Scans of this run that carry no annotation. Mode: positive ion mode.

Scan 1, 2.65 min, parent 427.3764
Product m/z	410.336	409.296	384.203	370.237	369.175	368.074	367.211	366.304	355.101	340.875	329.203	324.262	323.324	320.160	315.344	309.387	298.265	297.203	287.241	281.995	269.203	209.064	203.152	185.152	147.056	128.967
relative abundance	127	116	36	23	272	69	52	35	39	22	80	30	39	25	304	35	30	46	164	41	1000	27	54	67	26	130

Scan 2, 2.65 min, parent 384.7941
Product m/z	367.217	366.370	353.187	347.146	341.044	340.324	339.189	338.386	327.933	327.266	325.180	308.956	304.276	295.164	287.091	284.889	283.224	272.132	268.217	265.163	264.037	262.953	256.246	255.033	251.178	250.096	231.085	219.194	189.121	158.112	151.165	149.018	139.942	134.947	133.090	109.070
relative abundance	1000	307	50	145	169	113	67	64	97	64	260	98	60	133	130	217	62	124	88	108	63	71	56	234	88	115	64	73	52	172	62	68	60	176	61	101

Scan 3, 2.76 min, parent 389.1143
Product m/z	380.160	372.226	371.256	345.154	344.228	326.229	312.110	311.149	257.151	230.086	216.991
relative abundance	26	139	124	36	31	29	31	1000	23	37	37

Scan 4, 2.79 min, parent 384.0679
Product m/z	366.118	356.134	352.657	352.103	334.093	314.048	300.035	262.197	204.084	177.072	174.150	166.161	158.044	156.138	146.867	142.854	136.070	133.913	101.858
relative abundance	91	104	77	1000	86	94	119	66	143	74	140	68	178	662	66	73	60	78	65

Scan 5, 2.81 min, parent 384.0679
Product m/z	375.868	367.295	366.190	356.071	352.189	351.184	349.366	348.312	340.224	339.135	338.231	337.403	328.284	321.222	309.249	303.021	294.176	293.264	283.280	282.213	270.968	270.094	254.212	250.133	249.133	248.301	238.164	177.999	174.163	163.127	158.900	155.065	152.057
relative abundance	45	144	1000	33	709	49	29	31	21	299	91	25	51	117	28	27	74	51	39	31	36	32	26	51	26	21	43	22	22	34	47	24	27

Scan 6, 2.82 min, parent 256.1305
Product m/z	256.131	174.149	156.138
relative abundance	215	1000	118

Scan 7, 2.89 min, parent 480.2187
Product m/z	472.993	472.022	471.126	468.411	464.076	463.293	462.402	461.766	451.764	448.293	445.361	435.113	433.867	433.208	417.320	416.412	403.175	399.235	392.216	391.042	373.080	350.261	322.293	298.923	286.753	283.117	275.275	263.041	253.188	218.084	123.030
relative abundance	27	100	36	34	25	78	133	47	25	25	23	1000	36	91	145	24	32	49	35	70	67	25	23	42	29	21	25	803	27	54	23

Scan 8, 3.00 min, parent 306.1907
Product m/z	288.162	284.160	195.136	174.038	150.068	115.075	107.899	95.932
relative abundance	79	40	50	1000	35	117	33	34

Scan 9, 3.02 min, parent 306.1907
Product m/z	289.173	288.208	278.210	275.200	273.965	271.186	270.139	264.321	261.214	260.264	251.088	248.227	247.166	243.093	234.167	232.162	225.202	222.132	218.229	217.102	215.113	208.100	201.041	197.206	183.831	181.126	176.134	174.115	164.980	153.034	143.091	125.043	115.007	101.110	97.081	70.067
relative abundance	389	1000	77	52	134	74	69	34	595	144	270	55	55	650	37	883	120	69	69	59	217	39	104	92	37	86	79	140	114	63	330	156	348	168	158	151

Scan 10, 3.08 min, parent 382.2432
Product m/z	373.986	365.303	364.325	350.217	347.318	346.219	337.323	327.232	322.216	319.180	308.226	303.365	302.342	301.315	300.148	294.278	285.274	283.142	245.024	239.143	228.087	225.104	223.213	179.107	173.173	160.079	156.135	137.172	131.068	123.100	113.150	103.038	101.085	99.024	97.070	85.106
relative abundance	26	100	1000	79	56	29	210	27	85	139	202	22	39	35	23	68	88	30	23	22	21	25	45	21	27	55	37	22	121	48	37	38	80	31	89	30

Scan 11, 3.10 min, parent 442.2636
Product m/z	436.436	434.387	433.738	425.364	424.329	414.384	410.124	407.304	406.384	397.203	391.250	384.228	382.184	379.301	368.371	361.297	350.430	345.274	337.387	327.304	322.326	287.224	270.216	257.162	253.276	235.222	234.188	157.045	130.969	125.057	122.863	115.005	112.999	99.063	97.108	95.123
relative abundance	25	86	175	245	1000	48	29	97	36	527	46	31	58	355	240	179	32	117	91	49	31	35	60	39	26	23	27	58	47	55	45	52	44	33	30	47

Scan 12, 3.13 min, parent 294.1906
Product m/z	277.210	276.190	258.270	249.213	231.002	220.154	208.167	197.166	181.108	141.102	139.166	131.039	123.029	121.029	115.117	113.015	111.115	100.999	99.086	97.089	89.040	71.088
relative abundance	157	924	32	43	1000	344	22	21	293	29	22	80	417	111	22	43	20	399	96	36	21	40

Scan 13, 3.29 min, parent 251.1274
Product m/z	251.124	233.117	205.122	193.084	153.070	149.060	132.987	128.953	123.081
relative abundance	836	1000	688	117	29	421	43	145	21

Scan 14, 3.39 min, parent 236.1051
Product m/z	236.105	219.102	194.058	190.063	179.107	178.063	177.055	150.031	138.128	129.957	128.953	97.088
relative abundance	1000	238	7	8	7	227	11	15	7	6	6	113

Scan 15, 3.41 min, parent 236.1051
Product m/z	219.072	218.061	179.074	178.030	97.017
relative abundance	1000	115	24	28	178

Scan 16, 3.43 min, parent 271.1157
Product m/z	262.755	258.197	253.257	241.252	239.186	235.270	225.267	197.113	195.103	181.097	179.130	171.084	155.183	140.163	139.101	137.032	125.051	123.002	113.104	107.127
relative abundance	47	35	217	52	58	44	40	1000	21	36	25	60	25	55	72	386	113	121	45	24

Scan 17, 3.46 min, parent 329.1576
Product m/z	329.157	286.073	269.964	255.119	252.968	249.782	197.078	186.912	181.083	176.066	174.991	146.889	137.058	128.953	123.041	107.123	103.874	98.984
relative abundance	685	68	55	401	60	58	136	106	183	174	131	63	91	94	115	50	68	1000

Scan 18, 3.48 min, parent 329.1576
Product m/z	312.346	311.169	284.251	283.234	275.082	268.945	255.171	253.025	250.986	247.940	247.056	239.162	197.077	195.241	191.078	183.112	181.123	177.006	175.069	137.036	134.823	123.117	110.014
relative abundance	72	145	74	39	29	47	195	1000	254	31	25	35	83	120	42	28	55	79	71	141	21	42	29

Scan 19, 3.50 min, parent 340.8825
Product m/z	340.881	274.189	234.918	227.801	173.066	162.050	128.953	91.909
relative abundance	104	29	349	29	30	99	1000	24

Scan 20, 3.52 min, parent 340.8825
Product m/z	324.976	323.161	296.150	295.103	268.095	253.022	247.254	244.286	208.067	202.074	199.077	195.136	183.023	147.049
relative abundance	118	1000	68	156	187	84	77	117	64	64	76	170	76	54

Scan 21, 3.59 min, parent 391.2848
Product m/z	372.762	295.180	279.096	261.112	166.939	148.932	113.133	71.065
relative abundance	23	26	796	191	135	1000	223	78

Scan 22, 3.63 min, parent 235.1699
Product m/z	219.218	218.242	217.161	207.152	203.093	199.213	190.976	179.103	178.020	161.169	150.046	147.188	131.102	123.013	120.958	118.078	115.010	112.979	97.043	78.996
relative abundance	929	35	1000	104	69	153	251	709	69	136	96	81	202	27	53	50	31	93	85	56

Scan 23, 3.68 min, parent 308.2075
Product m/z	291.896	291.247	290.299	263.096	262.242	245.245	234.267	231.132	227.160	223.152	201.103	164.951	150.154	149.026	128.918	105.105	98.954
relative abundance	304	407	1000	429	116	428	332	146	70	141	57	76	113	113	44	83	84

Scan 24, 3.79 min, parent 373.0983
Product m/z	364.766	357.177	356.176	355.186	328.994	328.189	327.277	326.154	315.300	313.238	301.243	300.137	255.147	252.231	241.101	173.112	172.210	170.939	140.070
relative abundance	67	1000	104	124	40	203	97	25	42	49	28	26	30	23	27	28	22	59	28

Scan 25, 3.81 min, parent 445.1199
Product m/z	437.413	436.774	429.147	427.397	413.375	400.359	399.373	387.431	385.251	371.247	367.104	357.327	345.283	341.187	313.237	310.141	133.938
relative abundance	121	767	1000	141	36	156	37	26	47	73	22	27	22	51	52	68	21

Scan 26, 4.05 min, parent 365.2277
Product m/z	348.023	347.201	346.265	323.164	315.122	309.360	308.140	305.088	302.279	291.697	283.095	280.994	279.984	277.191	275.104	270.161	265.092	262.322	239.151	211.059	210.200	209.067	202.196	198.065	185.140	181.102	178.163	155.163	124.953	123.048	115.063	114.029	102.871	102.023	98.111	82.952
relative abundance	155	1000	152	65	137	28	120	125	183	65	49	36	32	132	39	67	139	37	132	208	31	43	60	102	172	37	61	56	83	30	35	98	81	85	30	88

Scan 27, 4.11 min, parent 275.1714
Product m/z	258.183	257.113	247.154	243.281	240.754	240.012	239.168	233.055	231.117	230.182	229.122	222.089	219.180	218.068	217.176	215.172	212.236	201.189	190.069	170.152	151.044	141.065	140.164	59.020
relative abundance	666	519	216	58	39	112	56	67	64	57	37	35	79	33	35	34	28	113	37	51	33	37	65	1000

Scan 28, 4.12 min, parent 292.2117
Product m/z	289.980	246.722	200.100	131.070	128.953	107.018	100.017	91.013	90.882
relative abundance	159	181	175	1000	188	143	162	171	174

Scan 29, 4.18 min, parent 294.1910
Product m/z	220.008	156.026	155.051	140.143	123.080
relative abundance	455	424	445	1000	740

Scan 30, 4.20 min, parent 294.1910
Product m/z	277.199	276.163	266.266	262.158	259.086	249.113	237.173	236.126	234.260	230.973	222.058	220.032	213.061	197.039	196.137	194.151	181.080	168.010	157.088	155.086	150.152	140.991	140.069	130.971	123.016	121.062	114.945	113.071	111.008	101.066	99.024	75.033	73.044	59.029
relative abundance	216	773	27	67	34	305	75	107	22	1000	28	288	34	31	32	27	224	23	38	38	26	64	38	91	316	152	58	79	29	316	64	29	38	35

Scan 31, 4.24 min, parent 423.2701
Product m/z	407.107	406.340	405.240	400.398	392.337	385.402	378.300	377.654	365.410	364.427	363.288	360.285	357.245	349.245	347.384	346.065	343.298	342.325	334.233	331.397	329.325	326.245	319.279	304.335	303.282	302.224	301.274	255.121	250.256	237.974	223.056	221.234	153.058	124.043	123.083	97.098
relative abundance	184	793	912	128	161	119	237	140	882	160	355	537	113	200	1000	135	119	175	266	159	277	137	199	176	236	270	140	107	106	212	119	120	123	106	122	239

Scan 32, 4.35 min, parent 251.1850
Product m/z	233.126	209.102	193.103	175.055	135.044	122.994	117.018	115.067	101.068	59.026
relative abundance	939	64	244	912	154	39	1000	23	59	328

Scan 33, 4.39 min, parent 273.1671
Product m/z	256.220	255.240	245.248	243.103	241.134	229.255	228.283	217.203	215.137	213.222	211.242	210.106	201.087	200.214	199.219	195.014	193.028	191.198	188.854	188.186	185.117	161.086	159.150	158.191	154.073	149.169	140.183	138.120	137.141	135.067	123.020	115.089	84.033	74.084
relative abundance	335	1000	95	65	52	44	74	23	155	360	172	79	58	63	93	94	197	41	24	97	97	122	104	45	39	110	122	623	307	52	85	82	21	48

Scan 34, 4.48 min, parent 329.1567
Product m/z	311.306	297.247	269.277	255.138	253.096	251.024	239.131	237.170	211.143	197.070	195.101	183.061	181.053	177.059	165.097	139.126	138.100	136.964	125.038	122.989	95.025
relative abundance	58	25	112	1000	100	54	51	42	25	415	221	190	170	26	23	31	33	266	23	128	26

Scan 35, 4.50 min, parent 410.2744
Product m/z	393.206	392.300	375.305	365.166	351.240	350.216	347.240	336.341	329.232	313.248	295.172	289.268	279.230	278.293	270.155	215.174	195.030	171.200	165.106	157.094	155.048	141.049	139.052	137.108	135.158	130.996	123.060	121.038	115.119	113.010	111.008	109.111	101.086	98.945	96.948	95.121
relative abundance	193	1000	77	226	65	93	319	136	548	221	130	87	121	98	90	86	68	99	110	65	94	202	69	116	119	107	524	142	168	100	94	75	153	199	295	187

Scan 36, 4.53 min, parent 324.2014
Product m/z	296.153	184.889
relative abundance	542	1000

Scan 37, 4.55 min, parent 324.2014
Product m/z	309.373	307.259	306.351	295.245	293.316	292.242	289.231	284.247	282.294	280.351	279.313	265.223	264.213	261.033	259.768	258.256	253.289	251.230	243.988	241.026	240.136	235.232	219.141	208.070	193.183	183.032	181.148	179.115	173.184	169.110	157.196	155.073	138.122	135.057	115.123	114.024
relative abundance	81	325	1000	73	79	98	212	60	45	112	509	77	65	68	72	68	82	136	50	44	131	74	149	56	173	52	123	104	55	80	78	40	85	89	78	51

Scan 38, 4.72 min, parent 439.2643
Product m/z	430.199	421.449	409.350	407.762	404.182	395.991	395.260	394.425	392.019	383.237	381.252	380.122	379.323	367.293	365.410	363.327	351.121	342.230	338.299	335.253	321.299	318.339	311.374	305.175	299.243	275.102	269.294	266.182	235.173	229.920	221.109	210.218	205.017	195.172	177.051	141.089
relative abundance	182	1000	120	92	94	171	407	249	156	537	850	193	670	171	424	510	160	229	122	122	123	179	125	120	290	139	162	114	208	206	275	90	154	96	110	86

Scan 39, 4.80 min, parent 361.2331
Product m/z	343.953	343.142	329.194	326.176	317.093	316.183	303.016	300.891	298.194	287.235	276.118	271.169	269.203	255.108	240.226	230.050	229.047	227.131	213.155	211.136	209.152	205.133	197.131	195.129	183.002	178.057	154.956	154.116	151.030	137.955	137.007	124.993	122.920	113.119	107.021	91.089
relative abundance	200	934	617	117	113	917	244	144	566	526	180	95	499	1000	158	205	598	247	257	380	195	414	247	494	98	95	165	124	142	163	311	398	363	216	118	95

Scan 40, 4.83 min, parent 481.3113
Product m/z	464.234	463.249	452.194	444.714	436.312	423.307	422.657	421.362	418.370	405.234	400.364	397.024	396.337	393.328	387.338	386.193	369.259	361.288	353.327	341.244	335.271	315.154	255.098	251.135	221.082	215.187	213.097	181.183	173.165	159.020	157.019	155.108	139.162	137.099	123.093	99.060
relative abundance	176	399	41	51	240	464	231	90	67	1000	95	54	41	58	636	74	836	67	235	110	53	47	48	40	56	140	119	58	67	40	438	95	49	42	111	50

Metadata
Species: Homo sapiens
MS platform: LTQ Orbitrap Velos
Method: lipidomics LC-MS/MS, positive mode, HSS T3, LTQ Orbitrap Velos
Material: primary lung fibroblasts
Time: 36 h
Treatment: icMERS-CoV infection
Project: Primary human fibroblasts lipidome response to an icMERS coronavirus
